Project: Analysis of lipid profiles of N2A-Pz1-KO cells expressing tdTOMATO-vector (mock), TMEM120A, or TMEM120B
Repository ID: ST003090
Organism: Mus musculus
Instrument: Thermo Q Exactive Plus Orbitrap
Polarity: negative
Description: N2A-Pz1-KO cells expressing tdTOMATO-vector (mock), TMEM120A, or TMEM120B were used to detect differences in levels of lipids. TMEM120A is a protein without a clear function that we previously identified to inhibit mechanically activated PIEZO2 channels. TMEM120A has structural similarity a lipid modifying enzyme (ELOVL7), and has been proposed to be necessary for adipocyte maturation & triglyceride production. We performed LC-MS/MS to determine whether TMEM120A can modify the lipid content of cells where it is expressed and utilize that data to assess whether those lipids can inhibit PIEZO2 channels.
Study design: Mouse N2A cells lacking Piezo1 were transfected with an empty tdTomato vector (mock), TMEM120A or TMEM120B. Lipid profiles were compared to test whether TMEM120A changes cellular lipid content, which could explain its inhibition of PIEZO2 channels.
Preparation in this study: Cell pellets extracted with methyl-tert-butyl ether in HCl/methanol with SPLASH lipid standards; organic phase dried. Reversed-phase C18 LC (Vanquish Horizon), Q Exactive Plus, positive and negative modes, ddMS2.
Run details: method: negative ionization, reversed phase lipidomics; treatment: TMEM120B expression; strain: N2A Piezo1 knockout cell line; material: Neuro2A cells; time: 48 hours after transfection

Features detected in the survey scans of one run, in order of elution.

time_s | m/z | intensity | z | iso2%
751 | 206.007 | 9.0e4 | - | -
751 | 383.317 | 8.7e4 | - | -
751 | 329.248 | 5.7e4 | - | -
751 | 347.295 | 5.2e4 | - | -
751 | 815.555 | 1.3e5 | 1 | -
751 | 830.526 | 1.3e5 | - | -
751 | 760.348 | 1.1e5 | 1 | -
751 | 360.261 | 9.4e4 | - | -
751 | 701.439 | 6.1e4 | - | -
751 | 512.985 | 4.9e4 | - | -
752 | 340.330 | 1.5e5 | - | -
752 | 269.212 | 9.0e4 | - | -
752 | 720.491 | 7.6e4 | - | -
752 | 911.527 | 5.3e4 | - | -
752 | 389.269 | 5.1e4 | - | -
752 | 470.756 | 4.8e4 | - | -
752 | 749.527 | 3.9e5 | - | -
752 | 497.340 | 3.1e5 | 1 | -
752 | 739.541 | 2.7e5 | - | -
752 | 361.257 | 1.9e5 | - | -
752 | 313.078 | 6.6e4 | - | -
752 | 936.556 | 6.5e4 | - | -
753 | 821.536 | 3.0e5 | - | -
753 | 664.419 | 1.5e5 | - | -
753 | 507.478 | 9.8e4 | - | -
753 | 265.048 | 6.5e4 | - | -
753 | 386.277 | 5.9e4 | - | -
753 | 611.409 | 5.2e4 | - | -
753 | 804.482 | 5.1e4 | - | -
753 | 497.384 | 4.9e4 | - | -
754 | 832.515 | 3.2e5 | - | -
754 | 636.456 | 1.8e5 | - | -
754 | 733.924 | 1.0e5 | - | -
754 | 655.421 | 2.0e5 | 1 | -
754 | 440.324 | 1.2e5 | - | -
754 | 733.503 | 1.1e5 | 1 | -
754 | 904.556 | 1.0e5 | - | -
754 | 960.768 | 8.2e4 | 1 | -
754 | 854.499 | 6.7e4 | - | -
754 | 880.536 | 6.1e4 | - | -
755 | 431.283 | 6.6e4 | - | -
755 | 849.573 | 5.6e4 | - | -
755 | 680.416 | 5.1e4 | - | -
755 | 457.082 | 5.1e4 | - | -
755 | 441.320 | 2.4e5 | 1 | -
755 | 499.337 | 1.1e5 | - | -
755 | 945.515 | 6.4e4 | - | -
755 | 345.288 | 6.0e4 | - | -
755 | 794.473 | 5.7e4 | - | -
755 | 837.281 | 4.8e4 | - | -
756 | 285.036 | 1.8e5 | - | -
756 | 397.313 | 1.4e5 | - | -
756 | 900.523 | 1.2e5 | - | -
756 | 712.470 | 1.2e5 | 1 | -
756 | 778.526 | 8.7e4 | 1 | -
756 | 785.536 | 6.1e4 | - | -
756 | 938.545 | 5.7e4 | - | -
757 | 417.298 | 2.2e5 | - | -
757 | 708.447 | 1.3e5 | 1 | -
757 | 867.542 | 1.1e5 | - | -
757 | 638.427 | 5.2e4 | - | -
757 | 905.559 | 4.9e4 | - | -
757 | 847.537 | 3.3e5 | 1 | 13
757 | 911.553 | 3.1e5 | 1 | -
757 | 776.545 | 2.8e5 | - | -
757 | 798.535 | 1.4e5 | 1 | -
757 | 379.283 | 1.2e5 | - | -
757 | 935.552 | 8.4e4 | - | -
757 | 727.454 | 6.6e4 | - | -
757 | 228.057 | 5.3e4 | - | -
758 | 453.406 | 2.1e5 | - | -
758 | 201.026 | 1.2e5 | - | -
758 | 820.543 | 8.0e4 | - | -
758 | 734.426 | 6.4e4 | - | -
758 | 840.555 | 5.2e4 | - | -
758 | 397.332 | 2.1e5 | - | -
758 | 748.478 | 1.3e5 | 1 | -
758 | 959.023 | 8.6e4 | - | -
758 | 418.302 | 6.4e4 | - | -
758 | 234.976 | 5.7e4 | - | -
759 | 937.542 | 1.3e5 | - | -
759 | 796.573 | 1.2e5 | - | -
759 | 718.504 | 1.0e5 | 1 | -
759 | 868.545 | 7.1e4 | - | -
759 | 871.537 | 2.9e5 | 1 | -
759 | 819.541 | 1.7e5 | - | -
759 | 920.550 | 7.3e4 | - | -
759 | 777.548 | 5.9e4 | - | -
760 | 941.542 | 2.0e5 | 1 | -
760 | 746.507 | 1.0e5 | - | -
760 | 862.547 | 9.5e4 | - | -
760 | 739.489 | 9.1e4 | - | -
760 | 735.521 | 6.6e4 | - | -
760 | 831.497 | 6.2e4 | - | -
760 | 454.409 | 6.0e4 | - | -
760 | 894.306 | 5.5e4 | - | -
760 | 692.488 | 2.2e5 | 1 | -
760 | 257.240 | 7.9e4 | - | -
760 | 797.576 | 5.7e4 | - | -
761 | 226.058 | 2.7e5 | - | -
761 | 398.336 | 7.7e4 | - | -
761 | 925.544 | 7.6e4 | - | -
761 | 734.499 | 7.3e4 | - | -
761 | 830.497 | 6.3e4 | - | -
761 | 233.045 | 5.5e4 | - | -
761 | 647.456 | 4.8e4 | - | -
761 | 839.552 | 1.6e5 | - | -
761 | 255.197 | 6.3e4 | - | -
761 | 894.560 | 5.8e4 | - | -
761 | 646.406 | 5.6e4 | - | -
761 | 634.445 | 5.4e4 | - | -
761 | 273.976 | 5.2e4 | - | -
762 | 761.536 | 1.1e5 | - | -
762 | 841.573 | 2.5e5 | 1 | 20
762 | 958.522 | 9.4e4 | - | -
762 | 672.469 | 9.2e4 | - | -
762 | 923.574 | 5.6e4 | 1 | -
762 | 232.085 | 5.5e4 | - | -
763 | 951.562 | 1.1e5 | 1 | -
763 | 937.567 | 1.1e5 | - | -
763 | 257.240 | 9.3e4 | - | -
763 | 999.543 | 8.9e4 | 1 | -
763 | 1063.691 | 8.1e4 | - | -
763 | 803.508 | 6.7e4 | - | -
763 | 897.552 | 2.1e5 | - | -
763 | 822.536 | 1.0e5 | 1 | -
763 | 233.045 | 4.9e4 | - | -
764 | 1123.714 | 1.4e5 | 1 | -
764 | 792.521 | 1.0e5 | - | -
764 | 846.541 | 5.7e4 | - | -
764 | 1193.718 | 5.7e4 | 1 | -
764 | 502.362 | 8.7e4 | - | -
764 | 927.540 | 6.2e4 | - | -
764 | 1064.694 | 5.4e4 | - | -
765 | 671.465 | 2.1e5 | - | -
765 | 808.573 | 1.5e5 | 1 | -
765 | 893.557 | 1.2e5 | - | -
765 | 986.783 | 6.2e4 | - | -
765 | 705.509 | 1.2e5 | - | -
765 | 865.505 | 8.4e4 | - | -
766 | 407.295 | 2.7e5 | - | -
766 | 1026.562 | 1.1e5 | - | -
766 | 847.555 | 1.0e5 | - | -
766 | 946.566 | 7.3e4 | - | -
766 | 875.559 | 6.0e4 | - | -
766 | 626.365 | 5.4e4 | - | -
766 | 1125.721 | 5.2e4 | - | -
766 | 1133.698 | 5.2e4 | - | -
766 | 277.145 | 4.8e4 | - | -
766 | 865.565 | 2.0e5 | - | -
766 | 898.556 | 1.1e5 | - | -
766 | 565.348 | 1.1e5 | - | -
766 | 911.526 | 9.2e4 | 1 | -
766 | 744.519 | 9.1e4 | - | -
766 | 622.373 | 9.1e4 | - | -
766 | 695.467 | 6.2e4 | - | -
766 | 606.458 | 6.1e4 | - | -
766 | 1006.576 | 5.7e4 | - | -
766 | 740.483 | 5.2e4 | - | -
766 | 471.262 | 4.8e4 | - | -
767 | 667.513 | 1.7e5 | - | -
767 | 905.559 | 7.4e4 | - | -
767 | 881.556 | 6.3e4 | - | -
767 | 842.521 | 6.1e4 | - | -
767 | 938.571 | 5.7e4 | - | -
767 | 919.510 | 5.6e4 | - | -
767 | 389.269 | 5.6e4 | - | -
768 | 501.358 | 2.3e5 | - | -
768 | 1025.559 | 2.1e5 | - | -
768 | 738.485 | 1.4e5 | - | -
768 | 750.541 | 8.7e4 | - | -
768 | 926.537 | 7.7e4 | - | -
768 | 794.557 | 7.0e4 | - | -
768 | 290.969 | 6.6e4 | - | -
768 | 706.512 | 5.7e4 | - | -
768 | 1107.563 | 5.0e4 | - | -
768 | 864.502 | 1.7e5 | - | -
768 | 822.588 | 1.0e5 | - | -
768 | 765.506 | 9.9e4 | - | -
768 | 991.556 | 8.4e4 | 1 | -
768 | 362.314 | 7.1e4 | - | -
768 | 1005.572 | 5.4e4 | - | -
769 | 564.344 | 2.2e5 | - | -
769 | 605.455 | 1.4e5 | - | -
769 | 666.398 | 6.5e4 | - | -
769 | 787.551 | 2.9e5 | - | -
769 | 352.330 | 9.3e4 | - | -
770 | 650.327 | 9.2e4 | - | -
770 | 408.299 | 9.1e4 | - | -
770 | 569.453 | 8.9e4 | - | -
770 | 795.541 | 7.4e4 | 1 | -
770 | 775.513 | 5.8e4 | - | -
770 | 668.516 | 5.6e4 | - | -
770 | 520.351 | 3.0e5 | 1 | -
770 | 361.311 | 2.6e5 | - | -
770 | 896.576 | 8.6e4 | 1 | -
770 | 823.591 | 7.2e4 | - | -
770 | 495.405 | 5.2e4 | - | -
771 | 835.307 | 1.3e5 | - | -
771 | 820.573 | 7.8e4 | 1 | -
